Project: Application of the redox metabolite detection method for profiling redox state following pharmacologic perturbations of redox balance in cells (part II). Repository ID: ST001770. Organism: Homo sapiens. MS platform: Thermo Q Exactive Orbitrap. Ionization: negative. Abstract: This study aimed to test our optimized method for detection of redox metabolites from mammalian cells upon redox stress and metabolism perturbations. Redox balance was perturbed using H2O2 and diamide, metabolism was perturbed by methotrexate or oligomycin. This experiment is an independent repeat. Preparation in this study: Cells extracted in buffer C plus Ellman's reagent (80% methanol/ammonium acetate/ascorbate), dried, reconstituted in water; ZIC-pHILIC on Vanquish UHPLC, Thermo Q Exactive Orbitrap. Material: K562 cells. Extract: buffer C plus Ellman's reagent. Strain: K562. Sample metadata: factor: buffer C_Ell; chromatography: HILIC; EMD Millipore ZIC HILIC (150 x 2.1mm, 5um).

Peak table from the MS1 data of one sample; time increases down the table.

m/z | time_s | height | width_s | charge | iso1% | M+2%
125.024 | 538 | 2.2e5 | 26 | - | - | -
100.986 | 538 | 1.8e5 | 32 | - | - | -
135.971 | 538 | 1.7e5 | 37 | - | - | -
76.970 | 538 | 1.7e5 | 37 | - | - | -
321.095 | 538 | 1.5e5 | 6 | - | - | -
275.054 | 538 | 1.4e5 | 9 | - | - | -
88.988 | 538 | 1.1e5 | 24 | - | - | -
380.048 | 538 | 1.1e5 | 15 | - | - | -
162.041 | 538 | 1.0e5 | 15 | - | - | -
205.160 | 538 | 9.4e4 | 26 | - | - | -
137.987 | 538 | 9.4e4 | 17 | - | - | -
164.072 | 538 | 9.1e4 | 24 | - | - | -
317.025 | 538 | 9.1e4 | 5 | - | - | -
241.218 | 538 | 8.9e4 | 7 | - | - | -
137.036 | 538 | 8.6e4 | 13 | - | - | -
176.044 | 538 | 7.7e4 | 11 | - | - | -
370.100 | 538 | 7.4e4 | 12 | 1 | 11 | -
494.046 | 540 | 1.6e5 | 10 | 1 | 12 | -
309.916 | 541 | 4.9e5 | 10 | - | - | -
95.014 | 541 | 4.5e5 | 28 | - | - | -
280.977 | 541 | 3.7e5 | 11 | - | - | -
394.081 | 541 | 3.6e5 | 18 | - | - | -
149.046 | 541 | 3.2e5 | 19 | - | - | -
139.990 | 541 | 2.5e5 | 13 | - | - | -
353.073 | 541 | 2.5e5 | 16 | - | - | -
78.959 | 541 | 2.1e5 | 17 | - | - | -
347.026 | 541 | 2.0e5 | 19 | - | - | -
270.011 | 541 | 1.9e5 | 11 | - | - | -
207.034 | 541 | 1.9e5 | 19 | - | - | -
335.062 | 541 | 1.9e5 | 10 | 1 | 5 | -
547.169 | 541 | 1.8e5 | 10 | - | - | -
383.986 | 541 | 1.7e5 | 11 | 1 | 7 | -
151.985 | 541 | 1.5e5 | 15 | - | - | -
153.017 | 541 | 1.1e5 | 13 | - | - | -
131.024 | 541 | 1.0e5 | 13 | - | - | -
516.029 | 541 | 1.0e5 | 5 | - | - | -
685.137 | 541 | 9.9e4 | 11 | 1 | 21 | -
559.135 | 541 | 9.2e4 | 11 | - | - | -
169.098 | 541 | 9.1e4 | 30 | - | - | -
229.959 | 541 | 8.5e4 | 6 | - | - | -
425.147 | 541 | 8.3e4 | 11 | - | - | -
287.011 | 541 | 8.2e4 | 6 | - | - | -
329.996 | 541 | 8.0e4 | 6 | - | - | -
246.020 | 541 | 7.9e4 | 11 | - | - | -
391.033 | 541 | 7.4e4 | 11 | - | - | -
229.002 | 541 | 7.0e4 | 6 | - | - | -
297.153 | 541 | 6.9e4 | 19 | - | - | -
407.168 | 541 | 6.6e4 | 9 | - | - | -
379.070 | 542 | 1.0e6 | 20 | 1 | 19 | 4
359.120 | 542 | 4.8e5 | 12 | 1 | 18 | -
265.057 | 542 | 2.6e5 | 13 | - | - | -
397.080 | 543 | 3.6e5 | 9 | 1 | 15 | -
793.177 | 543 | 2.9e5 | 9 | - | - | -
381.032 | 543 | 2.8e5 | 12 | 1 | 17 | -
181.029 | 543 | 2.6e5 | 13 | - | - | -
342.060 | 543 | 2.4e5 | 9 | - | - | -
141.017 | 543 | 1.8e5 | 13 | - | - | -
141.989 | 543 | 1.7e5 | 13 | - | - | -
321.047 | 543 | 1.6e5 | 13 | - | - | -
396.084 | 543 | 1.4e5 | 11 | - | - | -
277.033 | 543 | 1.3e5 | 11 | - | - | -
130.999 | 543 | 1.3e5 | 13 | - | - | -
264.161 | 543 | 9.1e4 | 34 | - | - | -
522.105 | 543 | 9.1e4 | 9 | - | - | -
331.018 | 543 | 9.0e4 | 9 | - | - | -
300.120 | 543 | 8.4e4 | 11 | - | - | -
311.912 | 543 | 8.0e4 | 6 | - | - | -
237.062 | 543 | 7.6e4 | 4 | - | - | -
278.982 | 543 | 7.5e4 | 6 | - | - | -
250.046 | 543 | 6.9e4 | 6 | - | - | -
431.105 | 543 | 6.7e4 | 6 | - | - | -
538.084 | 543 | 6.6e4 | 6 | - | - | -
419.068 | 543 | 6.6e4 | 11 | - | - | -
331.099 | 543 | 6.4e4 | 13 | - | - | -
269.088 | 543 | 5.8e4 | 17 | - | - | -
526.119 | 543 | 5.7e4 | 6 | - | - | -
231.099 | 544 | 2.5e5 | 10 | - | - | -
229.977 | 544 | 2.2e5 | 16 | - | - | -
435.079 | 544 | 1.7e5 | 16 | - | - | -
288.076 | 545 | 6.2e5 | 7 | - | - | -
401.058 | 545 | 3.8e5 | 16 | 1 | 23 | -
842.173 | 545 | 3.5e5 | 9 | - | - | -
803.099 | 545 | 3.3e5 | 9 | - | - | -
227.104 | 545 | 2.9e5 | 13 | 1 | 3 | -
220.179 | 545 | 2.6e5 | 33 | - | - | -
831.157 | 545 | 2.4e5 | 9 | - | - | -
145.055 | 545 | 2.3e5 | 9 | - | - | -
169.014 | 545 | 2.0e5 | 9 | - | - | -
662.606 | 545 | 2.0e5 | 5 | - | - | -
313.062 | 545 | 1.7e5 | 10 | - | - | -
360.071 | 545 | 1.7e5 | 9 | - | - | -
115.040 | 545 | 1.6e5 | 32 | - | - | -
332.012 | 545 | 1.4e5 | 17 | - | - | -
90.971 | 545 | 1.4e5 | 30 | - | - | -
336.095 | 545 | 1.4e5 | 8 | - | - | -
245.030 | 545 | 1.4e5 | 10 | - | - | -
239.065 | 545 | 1.3e5 | 6 | - | - | -
118.015 | 545 | 1.1e5 | 11 | - | - | -
493.125 | 545 | 1.1e5 | 11 | 1 | 13 | -
254.078 | 545 | 1.0e5 | 13 | - | - | -
